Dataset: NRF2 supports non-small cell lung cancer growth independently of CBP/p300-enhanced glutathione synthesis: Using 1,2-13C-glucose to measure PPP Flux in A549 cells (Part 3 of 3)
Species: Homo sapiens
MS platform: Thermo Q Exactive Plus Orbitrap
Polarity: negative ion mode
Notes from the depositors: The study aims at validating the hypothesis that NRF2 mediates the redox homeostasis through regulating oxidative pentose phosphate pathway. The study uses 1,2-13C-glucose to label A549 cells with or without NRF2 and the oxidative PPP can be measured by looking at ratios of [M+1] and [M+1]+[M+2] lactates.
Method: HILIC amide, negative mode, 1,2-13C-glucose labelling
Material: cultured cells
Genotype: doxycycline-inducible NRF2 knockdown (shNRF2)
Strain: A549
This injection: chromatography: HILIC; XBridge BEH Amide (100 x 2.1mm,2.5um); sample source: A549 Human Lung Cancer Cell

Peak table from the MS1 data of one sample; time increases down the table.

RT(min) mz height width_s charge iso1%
4.72 599.896 1.7e6 3 - -
4.72 588.865 1.6e6 2 - -
4.72 517.893 1.5e6 1 - -
4.72 492.886 1.4e6 5 - -
4.72 487.924 1.2e6 2 - -
4.72 618.874 9.1e5 2 - -
4.72 681.900 8.8e5 2 - -
4.72 465.900 8.4e5 4 - -
4.72 596.955 7.9e5 3 - -
4.72 703.923 7.1e5 2 - -
4.72 812.849 4.9e5 2 - -
4.72 604.879 4.7e5 1 - -
4.72 95.980 4.5e5 4 - -
4.72 127.047 4.5e5 8 - -
4.72 228.949 4.5e5 4 - -
4.73 350.945 5.2e6 6 1 9
4.73 141.070 5.1e6 7 - -
4.73 432.949 3.6e6 3 - -
4.73 670.909 2.4e6 2 1 13
4.73 514.952 2.2e6 2 - -
4.73 528.926 2.0e6 2 2 32
4.73 692.974 1.5e6 2 - -
4.73 629.865 1.5e6 2 - -
4.73 610.930 1.3e6 2 - -
4.73 730.846 1.2e6 4 - -
4.73 651.930 1.1e6 1 - -
4.73 574.889 9.7e5 2 - -
4.73 276.992 9.7e5 4 - -
4.73 539.958 9.3e5 1 - -
4.73 566.923 8.9e5 3 - -
4.73 662.922 6.7e5 2 - -
4.73 621.920 5.2e5 2 - -
4.73 692.891 5.1e5 2 - -
4.73 508.906 4.9e5 2 - -
4.73 600.398 4.8e5 2 - -
4.73 126.953 4.7e5 4 - -
4.73 632.953 3.0e6 2 1 17
4.73 619.020 2.6e6 2 - -
4.73 714.956 2.3e6 2 - -
4.73 673.954 1.3e6 1 - -
4.73 580.960 1.0e6 1 - -
4.73 440.999 8.9e5 2 - -
4.73 752.912 8.3e5 2 - -
4.73 129.004 7.0e5 3 - -
4.73 603.921 5.9e5 1 - -
4.73 521.918 5.6e5 2 - -
4.73 618.937 5.4e5 2 - -
4.73 387.270 4.4e5 3 - -
4.74 537.017 5.2e6 2 1 15
4.74 61.227 1.4e6 2 - -
4.74 701.023 1.3e6 2 - -
4.74 797.042 9.8e5 1 - -
4.74 621.962 7.7e5 2 - -
4.74 320.997 6.1e5 3 - -
4.74 796.959 6.0e5 1 - -
4.74 523.002 5.7e5 2 - -
4.74 127.005 5.2e5 3 - -
4.74 386.778 4.8e5 2 - -
4.74 76.256 4.3e5 2 - -
4.74 140.961 5.0e6 3 - -
4.74 715.040 4.8e6 2 1 30
4.74 358.995 1.4e6 3 - -
4.74 591.951 9.3e5 2 - -
4.74 654.935 8.6e5 2 - -
4.74 616.978 8.0e5 1 - -
4.74 452.055 6.6e5 2 - -
4.74 583.964 6.4e5 1 - -
4.74 70.338 5.9e5 2 - -
4.74 403.000 5.5e5 2 - -
4.74 520.938 5.2e5 1 - -
4.74 141.011 5.1e6 3 - -
4.74 348.987 4.5e6 2 - -
4.74 535.059 4.2e6 2 1 18
4.74 430.990 3.3e6 2 1 13
4.74 512.993 2.8e6 2 - -
4.74 617.062 2.5e6 1 1 20
4.74 490.928 1.9e6 2 - -
4.74 370.052 1.2e6 1 - -
4.74 439.040 1.2e6 1 - -
4.74 594.997 1.1e6 2 - -
4.74 572.931 1.1e6 2 - -
4.74 699.065 9.3e5 1 - -
4.74 521.043 9.2e5 1 - -
4.74 118.968 4.3e5 4 - -
4.75 141.011 2.9e6 1 - -
4.75 357.037 2.2e6 2 - -
4.75 275.034 2.1e6 2 - -
4.75 326.922 1.8e6 2 - -
4.75 408.925 1.7e6 2 - -
4.75 288.049 1.4e6 2 - -
4.75 193.030 1.1e6 2 - -
4.75 437.082 1.0e6 1 - -
4.75 334.972 8.2e5 2 - -
4.75 416.974 4.5e5 1 - -
4.75 236.015 4.5e5 3 - -
4.75 108.027 4.0e5 1 - -
4.75 170.964 3.9e5 2 - -
4.75 124.041 3.0e6 2 - -
4.75 245.002 2.3e6 2 - -
4.75 141.072 1.7e6 2 - -
